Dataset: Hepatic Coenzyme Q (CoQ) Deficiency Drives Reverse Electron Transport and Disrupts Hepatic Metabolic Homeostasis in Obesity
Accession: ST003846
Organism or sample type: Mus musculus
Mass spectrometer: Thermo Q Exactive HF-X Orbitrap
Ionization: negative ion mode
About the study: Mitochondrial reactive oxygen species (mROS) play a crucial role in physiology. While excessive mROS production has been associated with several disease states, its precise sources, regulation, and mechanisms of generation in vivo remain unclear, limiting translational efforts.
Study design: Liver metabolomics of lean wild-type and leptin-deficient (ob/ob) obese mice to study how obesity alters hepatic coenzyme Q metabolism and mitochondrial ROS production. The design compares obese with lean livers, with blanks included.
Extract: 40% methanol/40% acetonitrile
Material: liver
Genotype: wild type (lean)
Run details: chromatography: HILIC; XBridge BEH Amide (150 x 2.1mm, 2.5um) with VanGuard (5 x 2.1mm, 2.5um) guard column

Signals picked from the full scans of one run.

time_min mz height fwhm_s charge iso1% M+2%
8.27 273.891 4.2e4 7 - - -
8.27 332.034 4.2e4 10 - - -
8.27 399.037 4.2e4 6 - - -
8.27 231.024 3.9e4 6 - - -
8.27 366.010 3.8e4 8 - - -
8.27 355.995 3.5e4 10 - - -
8.27 202.004 3.3e4 7 - - -
8.27 435.031 3.1e4 6 - - -
8.27 261.987 2.9e4 6 - - -
8.27 313.985 2.6e4 8 - - -
8.27 182.922 2.4e4 7 - - -
8.27 395.988 2.3e4 7 - - -
8.27 223.982 2.3e4 6 - - -
8.27 372.027 2.2e4 8 - - -
8.27 208.020 2.0e4 7 - - -
8.27 266.005 1.9e4 7 - - -
8.27 431.981 1.8e4 8 - - -
8.27 448.013 1.6e4 7 - - -
8.27 349.978 1.5e4 8 - - -
8.27 241.996 1.4e4 7 - - -
8.27 475.023 1.4e4 6 - - -
8.30 146.013 7.5e4 7 - - -
8.30 146.078 5.0e4 7 - - -
8.30 408.020 3.8e4 8 - - -
8.30 317.922 2.6e4 12 - - -
8.30 237.871 2.4e4 10 - - -
8.30 414.037 1.7e4 8 - - -
8.30 225.062 1.7e4 7 - - -
8.30 177.041 1.7e4 12 - - -
8.30 319.918 1.4e4 25 - - -
8.30 98.025 1.4e4 18 - - -
8.30 299.912 1.4e4 30 - - -
8.30 389.971 1.3e4 8 - - -
8.32 310.102 1.5e5 7 - - -
8.32 664.118 7.3e4 6 - - -
8.32 332.084 3.3e4 6 - - -
8.32 236.759 2.8e4 11 - - -
8.32 178.816 2.3e4 10 - - -
8.32 255.881 2.3e4 12 - - -
8.32 386.089 1.7e4 6 - - -
8.32 490.023 1.4e4 7 - - -
8.34 218.067 7.4e4 7 - - -
8.34 286.093 3.1e4 7 - - -
8.34 335.075 3.1e4 7 - - -
8.36 133.041 3.2e4 6 - - -
8.36 198.897 1.7e4 30 - - -
8.36 182.922 1.5e4 20 - - -
8.39 215.937 9.7e4 9 - - -
8.39 71.014 7.2e4 10 - - -
8.39 280.957 5.8e4 34 - - -
8.39 230.913 5.4e4 7 - - -
8.39 263.013 4.1e4 32 - - -
8.39 421.002 3.9e4 32 - - -
8.39 141.048 3.6e4 52 - - -
8.39 386.921 3.6e4 30 - - -
8.39 232.911 3.3e4 6 - - -
8.39 388.948 2.3e4 4 - - -
8.39 134.895 2.2e4 17 - - -
8.39 239.970 1.8e4 52 - - -
8.39 312.986 1.7e4 7 - - -
8.39 434.949 1.6e4 30 - - -
8.39 334.778 1.5e4 10 - - -
8.39 217.061 1.3e4 88 - - -
8.41 236.999 5.1e4 7 - - -
8.41 230.982 3.0e4 6 - - -
8.41 72.993 2.5e4 11 - - -
8.41 410.987 2.3e4 28 - - -
8.41 526.966 1.6e4 32 - - -
8.41 422.915 1.4e4 34 - - -
8.43 231.099 1.8e4 6 - - -
8.46 328.984 5.5e4 31 - - -
8.46 132.986 5.1e4 13 - - -
8.46 368.977 2.8e4 31 - - -
8.46 370.890 2.7e4 14 - - -
8.46 452.893 2.6e4 12 - - -
8.46 116.973 2.5e4 32 - - -
8.46 254.991 2.4e4 6 - - -
8.46 468.924 2.0e4 31 - - -
8.46 504.918 1.3e4 16 - - -
8.48 246.981 1.5e5 34 1 5 -
8.48 256.996 1.4e5 44 1 8 -
8.48 270.943 9.6e4 32 - - -
8.48 286.974 8.6e4 31 - - -
8.48 338.999 8.5e4 35 1 9 -
8.48 322.968 8.4e4 35 1 9 -
8.48 381.009 8.0e4 34 - - -
8.48 362.960 6.5e4 32 - - -
8.48 228.932 5.7e4 32 - - -
8.48 346.929 5.6e4 31 - - -
8.48 310.935 5.1e4 31 - - -
8.48 352.946 4.6e4 31 - - -
8.48 404.971 4.0e4 32 - - -
8.48 428.932 3.7e4 31 - - -
8.48 140.987 3.7e4 31 - - -
8.48 305.023 3.5e4 35 - - -
8.48 144.976 3.3e4 28 - - -
8.48 486.974 3.1e4 30 - - -
8.48 444.963 2.9e4 34 - - -
8.48 345.016 2.9e4 32 - - -
8.48 392.938 2.6e4 21 - - -
